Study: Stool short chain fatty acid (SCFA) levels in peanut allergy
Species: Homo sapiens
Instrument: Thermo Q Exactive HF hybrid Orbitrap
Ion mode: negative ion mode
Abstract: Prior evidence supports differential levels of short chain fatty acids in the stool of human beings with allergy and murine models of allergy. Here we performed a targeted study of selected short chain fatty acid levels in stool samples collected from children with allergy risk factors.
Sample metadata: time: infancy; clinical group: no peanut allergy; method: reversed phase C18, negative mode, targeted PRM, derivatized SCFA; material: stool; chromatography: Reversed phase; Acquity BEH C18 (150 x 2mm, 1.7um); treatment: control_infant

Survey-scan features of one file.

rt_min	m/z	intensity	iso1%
5.56	164.895	5.0e3	-
5.56	180.084	2.5e4	-
5.56	301.079	1.8e4	-
5.56	316.933	8.3e3	-
5.56	226.047	7.5e3	-
5.56	178.994	6.6e3	-
5.56	318.876	5.7e3	-
5.56	222.906	5.7e3	-
5.56	261.851	5.2e3	-
5.56	173.118	4.9e3	-
5.56	308.912	4.7e3	-
5.57	378.009	1.3e4	-
5.57	254.070	1.1e4	-
5.57	372.013	8.6e3	-
5.57	198.922	6.6e3	-
5.57	363.876	5.6e3	-
5.57	442.991	2.1e4	-
5.57	456.026	2.0e4	-
5.57	404.003	1.7e4	-
5.57	315.059	1.2e4	-
5.57	306.071	1.0e4	-
5.57	246.887	7.6e3	-
5.57	308.908	6.5e3	-
5.57	207.976	5.3e3	-
5.57	486.955	1.2e4	-
5.57	160.841	7.2e3	-
5.57	209.834	6.3e3	-
5.57	254.927	4.8e3	-
5.58	234.052	1.8e4	-
5.58	351.988	9.8e3	-
5.58	274.061	9.4e3	-
5.58	208.073	8.4e3	-
5.58	365.903	6.3e3	-
5.58	187.873	6.1e3	-
5.58	300.920	5.8e3	-
5.58	492.974	5.3e3	-
5.59	450.009	2.2e4	-
5.59	336.016	1.5e4	-
5.59	350.031	1.4e4	-
5.59	377.858	8.5e3	-
5.59	478.008	8.0e3	-
5.59	471.991	7.4e3	-
5.59	360.044	6.5e3	-
5.59	288.915	5.2e3	-
5.59	164.928	2.5e4	-
5.59	396.986	2.2e4	-
5.59	418.968	2.1e4	32
5.59	410.020	1.8e4	-
5.59	199.899	1.5e4	-
5.59	464.973	8.5e3	-
5.59	281.855	6.1e3	-
5.60	339.912	9.6e3	-
5.60	383.025	8.8e3	-
5.60	237.898	8.3e3	-
5.60	288.040	8.3e3	-
5.60	303.933	6.8e3	-
5.60	283.930	6.2e3	-
5.60	254.942	5.7e3	-
5.60	295.906	5.0e3	-
5.60	362.973	4.7e3	-
5.60	174.914	2.1e4	-
5.60	179.997	1.5e4	-
5.60	206.057	1.3e4	-
5.60	237.908	5.6e3	-
5.60	383.852	5.6e3	-
5.60	174.934	5.4e3	-
5.60	250.884	5.1e3	-
5.60	464.879	5.0e3	-
5.61	352.920	5.6e3	-
5.61	267.848	5.3e3	-
5.61	310.858	4.7e3	-
5.61	182.946	7.3e3	-
5.61	193.932	5.2e3	-
5.61	469.914	4.8e3	-
5.62	171.019	8.3e3	-
5.62	168.002	5.8e3	-
5.63	187.934	7.6e3	-
5.63	168.905	6.5e3	-
5.63	261.893	5.1e3	-
5.63	232.764	4.9e3	-
5.63	270.949	4.9e3	-
5.63	356.925	5.4e3	-
5.64	225.916	7.9e3	-
5.64	276.923	5.9e3	-
5.64	329.138	5.2e3	-
5.64	390.893	5.6e3	-
5.65	199.899	1.5e4	-
5.65	401.926	1.4e4	-
5.65	259.920	6.1e3	-
5.65	236.912	5.4e3	-
5.65	290.874	5.2e3	-
5.65	235.991	1.5e4	-
5.65	181.016	1.2e4	-
5.65	237.956	6.3e3	-
5.65	323.910	6.1e3	-
5.65	383.852	5.8e3	-
5.65	271.902	5.7e3	-
5.65	216.937	5.5e3	-
5.65	342.825	5.3e3	-
5.65	359.853	4.7e3	-
5.65	284.955	4.7e3	-
5.66	230.900	6.8e3	-
5.66	184.889	6.6e3	-
5.66	280.939	5.0e3	-
5.66	174.996	2.5e4	-
5.66	436.878	1.4e4	-
5.66	222.886	7.0e3	-
5.66	458.863	6.8e3	-
5.66	182.921	2.7e4	-
5.66	398.887	7.7e3	-
5.66	423.844	6.7e3	-
5.66	488.895	5.8e3	-
5.66	344.980	5.2e3	-
5.67	392.847	7.8e3	-
5.67	222.962	7.4e3	-
5.67	166.014	6.7e3	-
5.68	363.889	6.5e3	-
5.68	418.847	6.4e3	-
5.68	270.126	1.9e4	-
5.68	475.861	1.1e4	-
5.68	155.045	8.0e3	-
5.68	324.909	6.7e3	-
5.68	376.905	6.6e3	-
5.68	154.946	6.6e3	-
5.69	156.915	7.6e3	-
5.69	360.975	6.8e3	-
5.69	469.914	6.0e3	-
5.69	369.922	9.6e3	-
5.69	400.910	8.0e3	-
5.70	442.895	1.6e4	-
5.70	181.917	1.5e4	-
5.70	210.983	1.4e4	-
5.70	314.925	1.3e4	-
5.70	325.907	1.0e4	-
5.70	298.970	9.6e3	-
5.70	366.931	7.8e3	-
5.70	384.863	6.5e3	-
5.70	342.948	1.1e4	-
5.70	169.050	1.0e4	-
5.71	160.975	1.8e4	-
5.71	250.965	1.5e4	-
5.71	187.097	1.1e4	-
5.71	162.982	1.0e4	-
5.71	362.942	9.0e3	-
5.71	297.962	2.0e4	-
5.71	230.887	1.7e4	-
5.71	288.954	1.7e4	-
5.71	365.890	1.7e4	-
5.71	338.005	1.6e4	-
5.71	370.887	1.6e4	-
5.71	332.923	1.5e4	-
5.71	483.040	1.5e4	-
5.71	312.936	1.2e4	-
5.71	333.967	2.4e4	-
5.71	322.905	1.5e4	-
5.71	366.989	1.1e4	-
5.72	413.890	1.6e4	-
5.72	180.929	1.5e4	-
5.72	484.048	1.4e4	-
5.72	391.982	1.3e4	-
5.72	372.997	1.0e4	-
5.72	288.112	9.1e3	-
5.72	399.958	1.8e4	-
5.72	261.069	1.5e4	-
5.72	452.067	1.5e4	-
5.72	173.926	1.2e4	-
5.72	493.069	1.1e4	-
5.73	196.343	2.5e4	-
5.73	197.812	2.5e4	-
5.73	340.004	1.9e4	-
5.73	316.875	1.5e4	-
5.73	157.086	1.5e4	-
5.73	385.940	1.3e4	-
5.74	235.862	1.6e4	-
5.74	471.957	1.5e4	-
5.74	178.059	1.4e4	-
5.74	303.996	1.1e4	-
5.74	432.140	2.3e4	-
5.74	150.019	2.1e4	-
5.74	179.065	2.0e4	-
5.74	155.031	1.5e4	-
5.74	301.124	1.3e4	-
5.74	181.081	1.2e4	-
5.75	333.052	2.6e4	-
5.75	182.921	1.5e4	-
5.75	304.142	1.3e4	-
5.75	288.937	1.6e4	-
5.75	456.862	1.5e4	-
5.75	295.053	1.5e4	-
5.75	181.016	1.4e4	-
5.75	275.907	1.1e4	-
5.75	185.082	9.3e3	-
5.76	215.010	2.7e4	-
5.76	300.997	2.1e4	-
5.76	262.076	1.8e4	-
5.76	430.115	1.6e4	-
5.76	343.868	1.5e4	-
5.76	191.929	1.4e4	-
5.76	182.946	1.2e4	-
5.77	284.089	2.6e4	-
